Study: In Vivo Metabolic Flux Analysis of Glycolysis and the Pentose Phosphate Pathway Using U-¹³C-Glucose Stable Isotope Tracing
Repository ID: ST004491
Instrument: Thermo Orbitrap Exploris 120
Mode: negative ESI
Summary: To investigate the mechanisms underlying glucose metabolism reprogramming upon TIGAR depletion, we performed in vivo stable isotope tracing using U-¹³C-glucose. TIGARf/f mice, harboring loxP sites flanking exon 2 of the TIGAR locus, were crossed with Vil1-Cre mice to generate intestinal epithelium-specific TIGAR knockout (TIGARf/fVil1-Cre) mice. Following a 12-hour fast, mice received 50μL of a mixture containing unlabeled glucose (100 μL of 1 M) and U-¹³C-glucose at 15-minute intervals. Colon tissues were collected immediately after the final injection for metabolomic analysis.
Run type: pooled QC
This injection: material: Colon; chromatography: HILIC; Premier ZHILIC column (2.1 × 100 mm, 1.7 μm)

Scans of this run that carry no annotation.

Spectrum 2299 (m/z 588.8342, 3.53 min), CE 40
# major (above 30% of base peak)
59.0139 156.9908 201.0710 202.0788 203.0867 294.9041
# moderate (10-30%)
392.8804

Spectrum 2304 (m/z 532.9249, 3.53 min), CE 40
# major (above 30% of base peak)
59.0139 141.0172 201.0712 202.0788 203.0872
# minor (below 10%)
156.9911

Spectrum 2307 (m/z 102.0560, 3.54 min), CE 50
# major (above 30% of base peak)
102.0563

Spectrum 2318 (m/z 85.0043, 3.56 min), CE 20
# major (above 30% of base peak)
51.4982

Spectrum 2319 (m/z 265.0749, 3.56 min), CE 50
# major (above 30% of base peak)
201.0714 202.0788 203.0869
# minor (below 10%)
134.0473

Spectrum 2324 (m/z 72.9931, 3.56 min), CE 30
# major (above 30% of base peak)
66.6014 72.9931

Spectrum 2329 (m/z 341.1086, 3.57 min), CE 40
# major (above 30% of base peak)
201.0717 202.0788 203.0872
# minor (below 10%)
59.0140

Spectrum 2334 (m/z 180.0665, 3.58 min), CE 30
# major (above 30% of base peak)
105.0010 162.0565 169.0814 180.0636

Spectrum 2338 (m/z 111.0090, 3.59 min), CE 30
# major (above 30% of base peak)
83.0143 111.0096

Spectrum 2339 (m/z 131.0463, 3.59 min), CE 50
# major (above 30% of base peak)
75.9382

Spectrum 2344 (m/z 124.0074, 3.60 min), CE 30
# major (above 30% of base peak)
79.9575 124.0074

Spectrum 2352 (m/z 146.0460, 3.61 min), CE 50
# major (above 30% of base peak)
66.0098
# moderate (10-30%)
92.0132 100.0410 118.0164 119.0240 146.0485
# minor (below 10%)
61.9886 128.0366

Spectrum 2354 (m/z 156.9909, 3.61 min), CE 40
# major (above 30% of base peak)
59.0139

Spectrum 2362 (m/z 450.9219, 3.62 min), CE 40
# major (above 30% of base peak)
59.0138 156.9908 201.0708 202.0788 203.0867

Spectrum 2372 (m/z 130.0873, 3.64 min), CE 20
# major (above 30% of base peak)
130.0874
# minor (below 10%)
58.0379

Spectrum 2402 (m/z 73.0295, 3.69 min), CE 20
# major (above 30% of base peak)
55.5908

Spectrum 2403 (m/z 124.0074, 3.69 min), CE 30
# major (above 30% of base peak)
124.0076
# moderate (10-30%)
79.9573

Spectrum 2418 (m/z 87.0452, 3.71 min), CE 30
# major (above 30% of base peak)
87.0453
# moderate (10-30%)
61.6363 69.0764

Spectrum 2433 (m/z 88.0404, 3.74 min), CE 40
# major (above 30% of base peak)
88.0404
# minor (below 10%)
55.7597

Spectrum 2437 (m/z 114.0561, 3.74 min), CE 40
# major (above 30% of base peak)
114.0560
# minor (below 10%)
63.8009 76.4427 87.5498 108.7827

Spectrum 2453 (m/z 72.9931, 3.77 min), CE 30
# major (above 30% of base peak)
73.0294
# moderate (10-30%)
72.9928
# minor (below 10%)
73.4084

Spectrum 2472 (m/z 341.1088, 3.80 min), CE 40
# major (above 30% of base peak)
201.0714 202.0788 203.0870
# minor (below 10%)
89.0244

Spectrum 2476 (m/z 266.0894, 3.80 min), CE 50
# major (above 30% of base peak)
201.0720 202.0788 203.0869
# moderate (10-30%)
121.9999 165.0057 248.9364
# minor (below 10%)
124.0076 134.0484 203.0516

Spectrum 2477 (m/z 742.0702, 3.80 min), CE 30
# major (above 30% of base peak)
201.0716 202.0788 203.0868
# minor (below 10%)
108.9597 112.1377

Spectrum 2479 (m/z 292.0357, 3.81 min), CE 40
# major (above 30% of base peak)
124.0067 167.0209 202.0788 203.0866
# moderate (10-30%)
79.9572 201.0712

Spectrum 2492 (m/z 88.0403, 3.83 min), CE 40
# major (above 30% of base peak)
88.0405
# minor (below 10%)
88.0627

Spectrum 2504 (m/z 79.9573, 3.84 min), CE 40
# major (above 30% of base peak)
79.9574
# minor (below 10%)
80.0016

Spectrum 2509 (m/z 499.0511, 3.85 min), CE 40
# major (above 30% of base peak)
124.0075
# moderate (10-30%)
202.0788 203.0870 249.0224
# minor (below 10%)
201.0717

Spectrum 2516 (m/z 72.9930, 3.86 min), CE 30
# major (above 30% of base peak)
72.9931 73.0295

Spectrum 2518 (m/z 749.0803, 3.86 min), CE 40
# major (above 30% of base peak)
124.0075 202.0788 203.0868 249.0220
# moderate (10-30%)
201.0717
# minor (below 10%)
374.0382

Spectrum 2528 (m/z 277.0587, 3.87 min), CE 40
# major (above 30% of base peak)
124.0073
# minor (below 10%)
79.9573 88.0403

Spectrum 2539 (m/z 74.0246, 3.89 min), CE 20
# major (above 30% of base peak)
74.0247
# minor (below 10%)
56.4762

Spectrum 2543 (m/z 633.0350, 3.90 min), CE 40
# major (above 30% of base peak)
59.0139 141.0171
# moderate (10-30%)
202.0788 203.0870 223.0201 305.0234
# minor (below 10%)
201.0716 387.0258

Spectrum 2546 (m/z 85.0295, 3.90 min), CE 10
# major (above 30% of base peak)
85.0299
# moderate (10-30%)
57.9934

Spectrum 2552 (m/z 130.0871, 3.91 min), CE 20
# major (above 30% of base peak)
88.0404 130.0873

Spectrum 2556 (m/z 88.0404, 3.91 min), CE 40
# major (above 30% of base peak)
88.0405

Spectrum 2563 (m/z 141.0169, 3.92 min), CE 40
# major (above 30% of base peak)
59.0139 61.0181
# moderate (10-30%)
60.0173

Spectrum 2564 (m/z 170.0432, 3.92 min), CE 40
# major (above 30% of base peak)
88.0404
# minor (below 10%)
59.0139

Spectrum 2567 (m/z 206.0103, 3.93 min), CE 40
# major (above 30% of base peak)
124.0073
# moderate (10-30%)
79.9573 202.0788
# minor (below 10%)
201.0715 203.0862

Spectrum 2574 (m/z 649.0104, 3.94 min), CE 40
# major (above 30% of base peak)
59.0138 141.0169
# moderate (10-30%)
202.0788 203.0867 223.0200 305.0230
# minor (below 10%)
201.0709 387.0270
